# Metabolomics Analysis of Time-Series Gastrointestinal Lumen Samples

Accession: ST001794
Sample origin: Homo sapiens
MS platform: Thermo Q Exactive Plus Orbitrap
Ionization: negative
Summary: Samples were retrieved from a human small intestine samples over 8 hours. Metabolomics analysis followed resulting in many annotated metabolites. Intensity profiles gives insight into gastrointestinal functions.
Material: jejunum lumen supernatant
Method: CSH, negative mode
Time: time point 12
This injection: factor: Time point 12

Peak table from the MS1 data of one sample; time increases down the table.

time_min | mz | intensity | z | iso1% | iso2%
1.90 | 461.2887 | 6.6e5 | - | - | -
1.90 | 437.2201 | 5.5e5 | - | - | -
1.90 | 343.2440 | 5.4e5 | - | - | -
1.91 | 155.0000 | 3.3e5 | - | - | -
1.92 | 663.4555 | 9.1e5 | - | - | -
1.92 | 302.2196 | 4.6e5 | - | - | -
1.93 | 455.1917 | 3.9e5 | - | - | -
1.93 | 139.8679 | 3.6e5 | - | - | -
1.93 | 337.1903 | 1.0e6 | - | - | -
1.93 | 317.2045 | 9.2e5 | - | - | -
1.93 | 158.9738 | 8.2e5 | - | - | -
1.93 | 664.4590 | 3.7e5 | - | - | -
1.94 | 304.2059 | 8.3e5 | - | - | -
1.94 | 293.1751 | 6.8e5 | - | - | -
1.94 | 883.6750 | 3.9e5 | - | - | -
1.95 | 607.4924 | 7.0e5 | - | - | -
1.96 | 453.1961 | 1.0e6 | - | - | -
1.98 | 156.9417 | 2.7e5 | - | - | -
1.99 | 447.2732 | 2.9e5 | - | - | -
1.99 | 140.9815 | 1.2e5 | - | - | -
2.00 | 411.2501 | 7.5e5 | 1 | 27 | -
2.00 | 425.2349 | 4.8e5 | 1 | 31 | 68
2.00 | 365.2239 | 3.1e5 | - | - | -
2.00 | 202.9442 | 2.0e5 | - | - | -
2.00 | 124.9666 | 1.6e5 | - | - | -
2.00 | 429.2244 | 1.5e5 | - | - | -
2.00 | 568.3592 | 1.3e5 | - | - | -
2.00 | 220.0187 | 1.3e5 | - | - | -
2.00 | 199.1690 | 1.3e5 | - | - | -
2.01 | 503.2120 | 3.5e5 | 1 | 35 | -
2.01 | 387.2056 | 1.9e5 | - | - | -
2.01 | 212.0514 | 1.9e5 | - | - | -
2.01 | 327.2317 | 1.5e5 | - | - | -
2.01 | 415.3048 | 1.2e5 | - | - | -
2.01 | 397.2342 | 1.1e5 | - | - | -
2.01 | 661.5207 | 1.1e5 | - | - | -
2.01 | 200.9483 | 1.1e5 | - | - | -
2.01 | 514.2969 | 9.8e4 | - | - | -
2.01 | 413.2444 | 9.1e5 | 1 | 28 | 34
2.01 | 423.2734 | 2.0e5 | - | - | -
2.01 | 213.0190 | 1.3e5 | - | - | -
2.01 | 577.3567 | 1.2e5 | - | - | -
2.01 | 276.9417 | 1.1e5 | - | - | -
2.01 | 418.9114 | 1.1e5 | - | - | -
2.02 | 137.0258 | 3.7e5 | - | - | -
2.02 | 262.0197 | 1.3e5 | - | - | -
2.03 | 210.9303 | 4.4e5 | - | - | -
2.03 | 142.9772 | 3.1e5 | - | - | -
2.03 | 135.0340 | 2.1e5 | - | - | -
2.03 | 288.9075 | 2.0e5 | - | - | -
2.03 | 311.1674 | 1.7e5 | - | - | -
2.03 | 159.9739 | 1.0e5 | - | - | -
2.04 | 208.9333 | 1.1e6 | - | - | -
2.04 | 480.3075 | 4.2e5 | 1 | 22 | -
2.04 | 286.9107 | 3.8e5 | - | - | -
2.04 | 215.0031 | 2.6e5 | - | - | -
2.04 | 292.8901 | 2.3e5 | - | - | -
2.04 | 310.9007 | 2.2e5 | - | - | -
2.04 | 233.9227 | 1.8e5 | - | - | -
2.04 | 218.0051 | 1.2e5 | - | - | -
2.04 | 116.9707 | 1.2e5 | - | - | -
2.04 | 445.2196 | 1.1e5 | - | - | -
2.04 | 335.0757 | 1.0e5 | - | - | -
2.05 | 212.1255 | 3.0e5 | - | - | -
2.05 | 155.9453 | 2.4e5 | - | - | -
2.05 | 209.9329 | 1.1e5 | - | - | -
2.05 | 325.2734 | 2.1e5 | - | - | -
2.05 | 292.9446 | 1.6e5 | - | - | -
2.05 | 414.8855 | 1.5e5 | - | - | -
2.06 | 374.8931 | 1.7e5 | - | - | -
2.06 | 171.1374 | 1.2e5 | - | - | -
2.07 | 375.2738 | 3.4e5 | - | - | -
2.07 | 314.9264 | 2.7e5 | - | - | -
2.07 | 427.2297 | 2.6e5 | - | - | -
2.07 | 396.9287 | 1.7e5 | - | - | -
2.07 | 450.2971 | 1.6e5 | - | - | -
2.08 | 139.0053 | 4.1e5 | - | - | -
2.08 | 155.0001 | 3.4e5 | - | - | -
2.08 | 234.9743 | 3.1e5 | - | - | -
2.08 | 246.9798 | 1.8e5 | - | - | -
2.08 | 477.2477 | 1.3e5 | - | - | -
2.08 | 396.2739 | 5.8e5 | - | - | -
2.08 | 633.5076 | 3.4e5 | 1 | 54 | -
2.08 | 358.1499 | 3.0e5 | - | - | -
2.08 | 325.1829 | 1.8e5 | - | - | -
2.09 | 202.9859 | 1.5e5 | - | - | -
2.09 | 358.9445 | 1.5e5 | - | - | -
2.09 | 215.0806 | 1.2e5 | - | - | -
2.09 | 304.2116 | 1.1e5 | - | - | -
2.10 | 349.2346 | 6.9e5 | 1 | 27 | -
2.10 | 363.2192 | 6.4e5 | 1 | 25 | 105
2.10 | 157.1217 | 3.3e5 | - | - | -
2.10 | 254.9597 | 2.5e5 | - | - | -
2.10 | 419.2767 | 2.5e5 | - | - | -
2.10 | 367.2107 | 2.3e5 | - | - | -
2.10 | 393.2830 | 2.3e5 | - | - | -
2.10 | 143.1060 | 2.1e5 | - | - | -
2.10 | 431.2373 | 1.8e5 | - | - | -
2.10 | 378.2746 | 1.4e5 | - | - | -
2.10 | 140.9996 | 8.3e5 | - | - | -
